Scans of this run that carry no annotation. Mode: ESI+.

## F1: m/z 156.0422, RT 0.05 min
mz[72.9379]=319 / mz[74.0973]=163 / mz[90.9483]=141 / mz[108.9584]=40 / mz[113.9641]=380 / mz[115.9642]=84 / mz[130.0634]=112 / mz[131.9744]=241 / mz[133.9753]=41 / mz[156.0422]=999

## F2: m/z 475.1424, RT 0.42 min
mz[70.0659]=57 / mz[72.0815]=59 / mz[84.0813]=59 / mz[86.0972]=65 / mz[129.1026]=129 / mz[137.0999]=41 / mz[327.9053]=55 / mz[363.1172]=45 / mz[475.1424]=999

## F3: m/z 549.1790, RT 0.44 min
mz[50.0009]=61 / mz[78.9748]=61 / mz[86.0973]=103 / mz[112.0516]=69 / mz[129.1026]=92 / mz[132.1016]=119 / mz[138.0552]=66 / mz[285.9528]=80 / mz[363.7582]=84 / mz[549.1777]=999

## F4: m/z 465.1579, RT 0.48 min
mz[70.0661]=64 / mz[84.0813]=117 / mz[101.0716]=75 / mz[110.0717]=195 / mz[129.1028]=127 / mz[140.0685]=200 / mz[277.2509]=99 / mz[465.1584]=999

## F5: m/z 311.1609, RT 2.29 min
mz[70.0659]=76 / mz[72.0814]=60 / mz[84.0453]=66 / mz[84.0815]=68 / mz[86.0969]=118 / mz[129.1021]=86 / mz[192.9949]=59 / mz[211.1078]=144 / mz[305.7144]=63 / mz[311.1597]=999

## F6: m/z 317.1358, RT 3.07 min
mz[84.0816]=73 / mz[86.0971]=73 / mz[93.0700]=64 / mz[133.1017]=75 / mz[202.1185]=139 / mz[217.1208]=73 / mz[253.1951]=93 / mz[271.2073]=73 / mz[299.1998]=118 / mz[317.1358]=999

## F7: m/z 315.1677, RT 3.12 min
mz[86.0968]=67 / mz[105.0705]=112 / mz[131.0865]=50 / mz[148.0735]=62 / mz[157.1015]=94 / mz[251.1805]=60 / mz[279.2084]=53 / mz[297.1847]=112 / mz[297.2198]=46 / mz[315.1664]=999

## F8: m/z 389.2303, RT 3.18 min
mz[70.0660]=92 / mz[86.0970]=182 / mz[93.9240]=69 / mz[99.0558]=105 / mz[132.0813]=92 / mz[187.0869]=160 / mz[230.1290]=108 / mz[233.7816]=70 / mz[258.1239]=88 / mz[389.2313]=999

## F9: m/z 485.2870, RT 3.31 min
mz[70.0658]=62 / mz[75.8753]=49 / mz[86.0971]=141 / mz[137.0605]=55 / mz[256.8936]=56 / mz[485.2896]=999

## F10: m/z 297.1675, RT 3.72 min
mz[81.0709]=83 / mz[90.0732]=69 / mz[95.0863]=86 / mz[145.1020]=69 / mz[157.1015]=78 / mz[171.1167]=82 / mz[173.0962]=86 / mz[183.1169]=70 / mz[279.2094]=135 / mz[297.1658]=999

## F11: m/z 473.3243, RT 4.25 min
mz[95.0862]=107 / mz[107.0861]=69 / mz[109.1018]=112 / mz[121.1017]=140 / mz[133.1020]=68 / mz[163.1118]=60 / mz[180.1023]=137 / mz[237.2568]=65 / mz[359.3906]=70 / mz[473.3304]=999

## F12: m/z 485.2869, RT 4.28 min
mz[85.8931]=60 / mz[107.0859]=68 / mz[145.1007]=59 / mz[157.1000]=70 / mz[180.1016]=114 / mz[380.2826]=63 / mz[402.9561]=66 / mz[438.5060]=64 / mz[467.2780]=217 / mz[485.2838]=999

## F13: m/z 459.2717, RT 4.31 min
mz[95.0860]=91 / mz[107.0864]=103 / mz[109.1014]=112 / mz[121.1015]=85 / mz[133.1008]=84 / mz[147.1168]=101 / mz[159.1170]=97 / mz[329.1726]=87 / mz[441.3042]=72 / mz[459.2673]=999

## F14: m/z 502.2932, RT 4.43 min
mz[120.1241]=45 / mz[140.0687]=108 / mz[157.8166]=38 / mz[443.7845]=46 / mz[502.2947]=999

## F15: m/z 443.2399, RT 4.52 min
mz[81.0706]=122 / mz[83.0862]=102 / mz[95.0859]=121 / mz[107.0858]=122 / mz[109.1016]=111 / mz[147.1166]=75 / mz[407.2970]=82 / mz[425.2252]=76 / mz[425.3051]=93 / mz[443.2387]=999

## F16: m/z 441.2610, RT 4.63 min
mz[81.0704]=105 / mz[95.0861]=96 / mz[105.0703]=89 / mz[107.0859]=89 / mz[109.1016]=141 / mz[145.1012]=99 / mz[159.1169]=107 / mz[161.1326]=93 / mz[423.2435]=126 / mz[441.2582]=999

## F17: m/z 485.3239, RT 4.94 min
mz[382.2216]=58 / mz[384.4237]=59 / mz[423.3732]=70 / mz[467.2743]=113 / mz[485.3235]=999

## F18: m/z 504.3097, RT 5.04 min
mz[261.7328]=55 / mz[354.7969]=61 / mz[391.3570]=64 / mz[414.2990]=64 / mz[504.3109]=999

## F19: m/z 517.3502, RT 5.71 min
mz[54.9820]=39 / mz[104.1077]=119 / mz[109.0650]=53 / mz[139.1060]=48 / mz[146.9820]=71 / mz[184.0734]=103 / mz[258.2613]=48 / mz[461.8913]=54 / mz[499.3395]=69 / mz[517.3489]=999

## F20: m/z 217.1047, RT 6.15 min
mz[53.0784]=51 / mz[65.0678]=53 / mz[157.0262]=136 / mz[161.1334]=64 / mz[217.1046]=999

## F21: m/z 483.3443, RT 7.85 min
mz[52.9700]=50 / mz[93.0877]=69 / mz[296.1341]=67 / mz[383.2925]=581 / mz[483.3376]=999

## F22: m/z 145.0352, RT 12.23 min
mz[84.9603]=120 / mz[97.0081]=91 / mz[121.9664]=107 / mz[122.0195]=999 / mz[145.0353]=42

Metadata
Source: Rattus norvegicus
MS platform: Q Exactive
Sample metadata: extract: methanol-water methanol-water (1:1); treatment: prebiotic diet (GOS and polydextrose); time: time point 4; latitude and longitude as deposited: 42.06 N, 87.67 W; method: C18 reverse phase, positive mode, Q Exactive; sleep: ad libitum; material: feces; strain: Sprague Dawley
Title: ONR Primary - Stool and Plasma
Accession: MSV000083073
